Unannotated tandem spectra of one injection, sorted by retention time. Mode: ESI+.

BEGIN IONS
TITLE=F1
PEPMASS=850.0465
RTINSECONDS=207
115.086 50
190.002 46
245.938 69
247.942 59
297.069 40
299.930 44
327.007 46
411.928 52
427.361 54
437.404 54
472.985 55
475.144 44
523.956 54
543.956 45
583.978 44
623.209 46
653.882 42
655.961 46
668.045 44
675.985 126
693.990 70
695.965 45
807.896 50
808.000 999
809.005 188
845.932 42
847.307 52
850.050 239
END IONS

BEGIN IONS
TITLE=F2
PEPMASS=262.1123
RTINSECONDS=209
132.008 115
137.044 123
143.995 71
158.977 78
161.040 78
167.051 111
179.035 111
202.067 111
205.030 71
216.114 89
219.126 82
235.110 97
245.070 89
262.112 999
END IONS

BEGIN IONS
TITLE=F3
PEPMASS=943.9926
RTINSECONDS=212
167.187 100
217.094 124
260.096 115
349.161 110
397.072 120
404.453 143
412.319 134
514.091 120
515.919 134
545.562 100
568.935 167
572.064 229
594.257 120
607.150 100
622.217 124
633.933 158
655.146 201
687.154 139
705.429 115
717.877 115
738.332 110
741.211 172
762.805 110
800.960 110
836.362 120
901.539 153
924.203 115
943.990 999
END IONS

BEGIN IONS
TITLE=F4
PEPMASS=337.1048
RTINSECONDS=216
84.081 101
85.087 171
86.101 114
107.053 114
110.976 166
126.968 79
129.093 114
131.086 114
147.091 96
166.110 96
202.163 131
204.032 101
216.032 118
241.079 110
246.052 118
248.955 114
260.068 92
264.023 79
291.125 101
298.936 92
309.203 105
318.976 96
321.698 153
331.215 79
332.377 105
335.136 96
335.167 79
337.103 999
END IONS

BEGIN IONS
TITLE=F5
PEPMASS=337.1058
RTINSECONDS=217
85.103 522
122.027 500
129.093 522
141.068 568
150.987 545
155.075 386
183.138 681
187.117 454
195.090 477
218.082 500
233.965 477
235.198 953
243.084 454
254.053 636
260.998 545
273.048 999
291.134 454
291.166 477
292.012 590
302.138 431
303.021 454
303.893 409
306.106 794
313.904 454
318.131 885
319.285 500
333.220 522
335.287 772
END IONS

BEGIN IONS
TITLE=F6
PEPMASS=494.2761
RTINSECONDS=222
86.090 335
102.056 408
110.980 256
129.101 532
131.081 802
138.096 276
159.071 322
183.111 230
186.124 289
201.126 381
217.074 315
228.141 335
288.120 500
308.089 263
341.182 270
384.858 230
389.980 237
396.767 309
415.241 513
450.169 256
456.801 230
463.686 315
475.203 230
477.232 256
485.978 263
492.258 243
492.586 243
494.280 999
END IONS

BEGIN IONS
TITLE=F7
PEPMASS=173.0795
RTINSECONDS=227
76.042 118
76.998 89
84.960 132
99.046 143
113.962 75
125.989 89
130.967 125
131.015 103
132.003 418
143.992 107
149.920 132
150.012 514
150.998 114
151.019 93
173.079 999
END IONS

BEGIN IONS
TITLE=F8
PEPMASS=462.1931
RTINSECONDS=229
86.095 105
105.046 117
120.079 135
129.103 229
130.053 75
131.082 174
153.094 75
154.068 77
162.022 87
166.092 87
177.037 130
179.053 102
181.117 82
204.159 82
223.168 77
288.117 85
308.092 999
309.085 105
333.151 102
343.096 75
359.189 80
387.231 95
409.165 95
429.906 95
442.664 97
444.177 189
459.515 125
460.166 152
END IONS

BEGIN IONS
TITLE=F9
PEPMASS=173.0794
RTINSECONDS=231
75.062 139
84.962 105
100.994 68
133.068 90
133.919 60
149.933 41
150.016 537
154.063 56
155.108 128
173.080 999
END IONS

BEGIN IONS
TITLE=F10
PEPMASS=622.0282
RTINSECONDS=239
84.045 102
84.082 68
86.095 80
90.058 54
102.056 81
106.051 63
129.104 150
136.078 51
159.078 44
171.124 48
183.153 78
185.091 50
187.072 59
189.097 51
191.083 45
217.088 59
290.929 62
413.986 44
540.007 67
558.012 55
571.186 44
599.424 47
618.324 72
618.928 53
619.304 52
619.624 51
619.692 63
622.029 999
END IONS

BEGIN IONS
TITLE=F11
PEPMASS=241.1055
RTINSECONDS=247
170.123 147
178.958 74
181.075 104
212.080 87
222.094 143
231.090 104
241.108 999
END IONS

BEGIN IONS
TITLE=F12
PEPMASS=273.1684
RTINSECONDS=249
145.016 51
147.114 88
163.006 74
164.997 86
210.148 57
210.216 94
213.114 51
216.989 66
232.064 71
233.148 66
244.047 60
248.166 57
258.008 51
258.077 74
263.118 94
271.155 68
273.169 999
END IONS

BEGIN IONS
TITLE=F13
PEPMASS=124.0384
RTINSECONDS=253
80.049 240
124.038 999
END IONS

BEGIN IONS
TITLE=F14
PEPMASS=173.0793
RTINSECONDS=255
131.927 55
132.003 200
137.096 125
139.077 120
149.015 115
149.982 105
150.016 595
151.974 105
163.045 195
167.951 115
173.080 999
END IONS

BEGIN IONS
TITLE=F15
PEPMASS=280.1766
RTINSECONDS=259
106.906 50
107.916 102
108.045 63
113.061 999
114.036 37
114.065 52
127.111 50
131.002 54
149.029 33
153.073 82
157.088 89
173.090 54
174.987 70
177.114 63
193.109 70
194.936 48
194.967 35
201.009 41
215.044 89
249.066 50
251.135 48
256.085 76
263.146 513
264.158 72
END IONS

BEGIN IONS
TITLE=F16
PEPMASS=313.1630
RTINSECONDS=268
109.101 109
123.121 92
143.092 101
144.960 97
149.062 109
154.942 80
161.129 101
165.998 97
173.036 109
175.031 97
178.998 109
187.988 84
202.987 97
213.132 80
219.978 97
233.999 92
237.190 139
263.196 147
272.155 109
276.997 201
283.085 143
286.050 147
296.130 109
296.952 113
306.664 92
306.951 122
311.267 113
313.167 999
END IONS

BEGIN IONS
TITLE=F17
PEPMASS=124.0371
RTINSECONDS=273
75.045 687
78.034 520
80.052 666
109.012 541
124.037 999
END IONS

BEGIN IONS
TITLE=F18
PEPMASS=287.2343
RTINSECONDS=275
85.974 113
128.113 46
135.079 72
137.022 70
147.115 43
168.144 67
184.171 999
185.173 212
191.136 59
193.023 70
193.993 102
199.059 67
217.137 70
227.190 83
232.206 185
258.018 30
264.130 54
269.131 62
269.263 54
272.204 62
278.163 81
287.235 226
END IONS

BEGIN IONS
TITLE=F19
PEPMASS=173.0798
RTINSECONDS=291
84.960 122
101.023 97
105.035 75
118.967 55
122.021 47
123.025 100
125.984 75
131.038 75
131.930 75
132.004 150
143.998 83
144.099 36
150.015 505
150.938 69
153.959 64
161.074 86
173.080 999
END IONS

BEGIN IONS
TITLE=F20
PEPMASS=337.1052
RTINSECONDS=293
129.961 142
151.080 90
177.090 90
184.080 146
190.171 56
194.983 90
195.020 73
197.097 82
198.080 99
207.099 60
222.947 138
228.995 155
233.110 125
255.995 138
304.017 86
322.062 56
335.116 103
335.183 172
335.217 77
337.104 999
END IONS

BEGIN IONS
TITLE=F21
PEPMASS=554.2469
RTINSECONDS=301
95.010 19
129.104 22
232.125 19
284.048 24
303.140 22
346.713 26
350.696 20
368.158 22
392.081 26
431.452 19
480.289 22
493.130 23
494.219 22
500.207 53
501.215 24
505.257 26
508.201 33
509.307 24
515.799 22
518.229 135
519.226 103
524.233 30
536.242 175
536.982 20
537.232 61
538.233 52
540.225 21
554.247 999
END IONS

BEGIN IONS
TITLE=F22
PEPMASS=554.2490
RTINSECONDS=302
86.102 51
87.055 55
134.059 64
136.040 57
233.095 67
247.924 51
310.095 55
331.176 87
347.856 67
421.108 73
436.244 57
446.267 55
473.224 62
477.031 53
502.237 90
504.440 53
506.684 64
509.188 80
515.278 78
518.215 181
518.490 67
520.865 64
526.803 55
537.240 113
543.444 78
548.875 99
552.226 85
554.251 999
END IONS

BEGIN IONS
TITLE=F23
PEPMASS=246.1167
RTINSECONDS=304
76.023 41
86.063 29
86.992 71
105.001 21
132.015 55
142.124 114
147.013 33
154.122 31
155.131 29
172.108 26
173.026 27
182.092 33
182.973 22
183.082 32
192.996 22
200.109 14
202.105 27
205.115 23
206.027 31
206.079 21
212.127 23
218.111 33
225.039 35
228.110 87
230.111 49
238.953 22
246.116 999
END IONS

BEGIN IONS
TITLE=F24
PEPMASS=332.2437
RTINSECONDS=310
85.030 50
105.033 67
111.046 86
129.076 80
145.049 103
149.059 369
151.098 78
163.090 80
164.051 97
167.148 83
173.049 53
181.087 119
182.066 50
193.079 72
234.914 75
240.111 47
249.040 53
255.156 53
256.165 47
261.029 55
273.170 86
277.055 108
295.122 33
310.691 72
317.029 44
317.305 94
330.183 42
332.241 999
END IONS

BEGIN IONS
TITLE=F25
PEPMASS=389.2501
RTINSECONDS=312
83.052 77
147.079 28
159.078 35
169.087 35
183.043 35
186.020 34
189.168 41
193.088 34
198.139 34
205.123 39
210.094 31
245.202 30
294.108 37
299.199 40
300.068 30
317.186 32
319.117 37
321.095 32
323.974 31
335.132 35
335.219 63
353.201 56
353.234 217
365.172 44
373.211 56
375.220 111
387.322 31
389.251 999
END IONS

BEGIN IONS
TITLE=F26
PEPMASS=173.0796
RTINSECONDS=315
84.964 70
122.022 79
131.991 136
132.003 149
148.993 79
149.984 92
150.016 517
151.936 101
170.017 92
171.000 61
173.081 999
END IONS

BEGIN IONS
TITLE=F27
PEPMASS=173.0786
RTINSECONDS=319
131.972 75
132.005 305
136.008 75
146.096 99
149.925 79
149.939 151
150.015 377
151.942 103
154.084 44
170.032 63
173.079 999
END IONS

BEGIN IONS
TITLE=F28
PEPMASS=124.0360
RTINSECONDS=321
81.053 218
99.948 158
100.031 405
124.037 999
END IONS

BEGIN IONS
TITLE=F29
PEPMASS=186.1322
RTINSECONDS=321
75.027 204
93.035 108
106.049 79
118.942 104
121.067 117
125.095 133
127.072 175
128.988 117
142.117 133
145.085 83
145.110 79
150.978 62
151.073 71
152.948 58
153.022 158
154.099 96
161.798 71
162.009 175
163.005 83
163.116 999
164.120 262
166.010 87
171.102 79
174.989 83
181.015 92
181.125 491
182.164 62
186.135 733
END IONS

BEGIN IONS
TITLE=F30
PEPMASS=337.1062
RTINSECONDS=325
84.079 84
129.053 84
133.098 94
135.078 75
141.019 78
149.010 97
175.149 191
187.110 75
187.147 78
189.161 140
201.166 88
206.783 123
207.101 88
228.979 107
252.937 81
258.095 107
264.011 88
266.079 91
283.067 84
299.199 243
304.178 78
312.997 110
314.973 91
317.216 282
319.275 78
335.115 94
335.219 178
337.105 999
END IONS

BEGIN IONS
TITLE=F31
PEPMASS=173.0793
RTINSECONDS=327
84.961 63
131.913 66
132.004 171
132.931 79
146.990 60
148.994 68
149.942 97
149.978 58
150.014 179
151.050 63
152.017 60
162.008 68
173.082 999
END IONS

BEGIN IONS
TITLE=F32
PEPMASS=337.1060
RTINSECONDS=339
93.071 106
95.085 120
139.112 130
147.084 130
175.111 116
189.158 116
193.121 102
199.037 148
200.027 120
201.160 97
209.813 130
212.117 148
246.036 153
250.214 97
255.153 120
262.920 106
267.074 157
269.205 97
275.204 97
279.217 106
282.012 185
290.168 106
313.199 102
315.097 130
317.206 106
321.218 153
335.221 384
337.107 999
END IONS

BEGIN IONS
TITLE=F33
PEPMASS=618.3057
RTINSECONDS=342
139.111 219
140.076 78
155.110 232
165.129 111
173.116 447
179.048 163
201.137 72
211.134 476
226.151 82
229.082 72
233.063 74
243.937 74
254.923 74
269.935 72
282.163 87
287.944 72
291.193 91
292.196 148
293.213 278
295.232 115
308.093 999
309.100 128
311.222 145
413.982 74
521.275 74
539.972 74
544.156 80
618.315 187
END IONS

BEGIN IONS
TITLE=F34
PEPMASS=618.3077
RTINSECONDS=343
139.112 415
155.107 278
162.019 64
173.118 558
174.125 103
179.053 180
193.124 256
211.134 480
212.134 107
214.138 64
227.928 64
233.061 82
245.915 68
265.217 66
275.195 92
289.942 61
293.213 367
308.054 62
308.092 999
309.093 75
310.091 123
311.221 490
312.218 71
329.964 122
455.981 86
457.974 66
540.001 79
618.305 119
END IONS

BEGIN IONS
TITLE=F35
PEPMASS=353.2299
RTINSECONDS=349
115.090 27
119.084 29
138.128 29
149.095 22
150.812 23
183.938 22
192.973 23
195.053 23
221.114 24
230.028 24
248.141 30
249.178 26
269.162 24
279.079 23
307.077 23
317.035 29
317.268 31
319.677 24
322.196 24
330.060 25
333.204 24
334.356 30
336.257 62
337.239 34
346.757 26
351.173 24
351.208 85
353.230 999
END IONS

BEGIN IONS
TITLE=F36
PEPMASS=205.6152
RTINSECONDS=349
99.080 198
105.035 124
125.985 99
131.995 143
138.122 114
144.071 114
153.091 163
157.085 163
159.091 148
165.141 198
166.074 153
170.980 74
171.033 119
171.104 163
175.074 79
176.095 163
183.157 168
184.988 119
185.071 59
185.103 321
186.102 163
194.104 999
203.075 109
203.112 583
204.112 168
END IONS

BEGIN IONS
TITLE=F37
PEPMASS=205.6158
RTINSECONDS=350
83.088 52
97.995 68
109.096 65
110.977 68
123.117 68
127.062 65
134.053 78
137.092 60
138.118 63
139.006 52
142.059 71
160.077 99
166.015 84
166.095 92
170.099 81
172.114 65
176.099 133
176.934 65
182.972 76
183.146 68
185.043 55
185.102 165
194.106 722
194.778 81
200.984 84
201.160 60
203.113 999
203.148 58
END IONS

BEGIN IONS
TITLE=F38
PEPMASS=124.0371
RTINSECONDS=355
80.049 832
101.954 333
108.960 476
124.038 999
END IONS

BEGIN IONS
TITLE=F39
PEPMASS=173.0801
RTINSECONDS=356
84.962 115
88.953 167
96.906 307
113.934 115
122.023 128
124.052 173
132.005 429
149.945 295
150.016 999
151.014 109
151.946 237
170.065 211
END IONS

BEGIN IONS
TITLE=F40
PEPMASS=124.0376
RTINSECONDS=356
80.052 227
100.037 260
124.040 999
END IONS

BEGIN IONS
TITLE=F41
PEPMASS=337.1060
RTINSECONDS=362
129.074 192
145.102 102
149.123 165
173.135 172
177.156 94
185.094 90
189.025 98
193.122 106
196.978 98
200.012 114
201.128 121
215.050 118
219.994 102
225.058 129
245.106 90
247.996 141
256.891 141
270.173 94
276.881 98
281.216 133
291.190 110
301.221 165
303.949 102
307.027 114
317.226 219
318.220 94
334.661 149
337.104 999
END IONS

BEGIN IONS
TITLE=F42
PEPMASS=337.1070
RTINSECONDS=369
114.108 145
143.087 129
144.084 77
145.106 93
147.003 165
149.076 97
161.079 101
172.076 129
174.051 72
190.132 56
191.089 101
229.030 72
243.963 145
255.029 60
265.223 121
271.209 113
278.060 77
281.144 89
284.015 68
293.170 64
299.208 81
319.226 141
321.203 133
331.180 85
331.228 93
333.012 77
335.219 338
337.106 999
END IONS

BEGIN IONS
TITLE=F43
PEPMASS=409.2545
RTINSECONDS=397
123.117 38
133.075 33
136.046 47
185.796 33
187.150 47
199.116 40
269.027 36
271.040 36
292.883 36
302.962 65
305.984 33
326.993 49
329.011 47
337.198 81
346.875 40
347.714 30
361.109 55
362.154 63
362.942 30
376.840 43
387.204 41
389.231 30
390.246 32
398.181 46
399.670 30
407.239 150
407.299 82
409.256 999
END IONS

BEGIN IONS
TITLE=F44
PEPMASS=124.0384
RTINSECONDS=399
80.051 478
124.037 999
END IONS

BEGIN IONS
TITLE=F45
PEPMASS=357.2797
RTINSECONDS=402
99.988 70
121.100 82
130.041 84
147.116 181
149.131 215
154.101 76
163.075 79
167.112 70
184.073 99
187.148 157
209.155 76
215.178 93
221.157 90
229.158 149
235.170 169
243.218 102
247.172 73
261.171 114
275.203 213
286.084 79
301.066 79
315.234 76
317.177 87
332.949 154
333.189 99
338.270 90
347.652 84
357.276 999
END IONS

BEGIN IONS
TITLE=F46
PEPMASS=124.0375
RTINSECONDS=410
101.051 552
105.040 920
113.962 552
124.041 999
END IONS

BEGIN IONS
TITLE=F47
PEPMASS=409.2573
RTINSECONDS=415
117.092 84
134.996 54
182.938 66
184.989 48
185.015 56
192.966 50
196.985 48
201.971 70
204.112 60
221.003 64
246.984 76
263.040 46
266.965 78
269.136 58
292.974 52
299.074 50
329.247 50
331.992 52
334.307 54
335.223 58
339.217 66
349.068 60
362.915 64
369.267 56
373.107 56
382.900 48
392.270 50
409.257 999
END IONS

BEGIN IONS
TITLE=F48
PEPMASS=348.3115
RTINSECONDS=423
79.051 37
89.058 42
97.100 42
104.069 40
122.081 34
135.007 48
150.980 60
166.106 34
189.024 58
213.201 53
219.091 36
224.234 34
225.018 47
225.132 36
228.975 37
239.204 56
248.133 45
255.992 61
256.265 232
257.268 53
288.200 42
297.141 60
301.978 53
302.297 47
313.682 37
327.010 37
330.310 82
348.313 999
END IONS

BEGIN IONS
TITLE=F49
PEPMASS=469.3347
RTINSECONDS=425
109.101 145
119.087 194
147.114 183
157.102 121
161.132 228
163.112 308
173.114 197
173.132 169
174.137 221
183.033 107
187.148 173
191.180 245
203.183 214
205.196 200
219.143 131
233.156 218
240.097 118
259.734 114
267.129 325
279.155 128
280.040 111
339.145 228
347.223 124
357.167 114
393.204 138
395.205 259
467.268 111
469.331 999
END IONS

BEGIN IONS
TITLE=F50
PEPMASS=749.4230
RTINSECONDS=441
119.086 36
164.116 23
175.065 21
335.222 174
389.222 21
437.079 45
437.193 999
438.198 291
439.203 59
494.670 25
END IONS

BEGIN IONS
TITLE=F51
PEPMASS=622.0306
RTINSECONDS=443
147.120 26
169.060 25
186.961 50
210.919 26
245.946 26
251.109 39
266.049 26
267.927 30
270.945 39
289.945 45
290.932 36
305.135 30
309.949 43
310.177 31
336.232 27
370.074 39
371.963 39
413.979 36
415.976 45
436.129 31
440.852 33
475.991 33
532.324 37
540.009 114
558.040 34
573.179 29
591.259 34
622.031 999
END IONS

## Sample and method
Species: Mus musculus
MS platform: maXis
Run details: treatment: poly I:C, no Streptococcus; material: colon
Study: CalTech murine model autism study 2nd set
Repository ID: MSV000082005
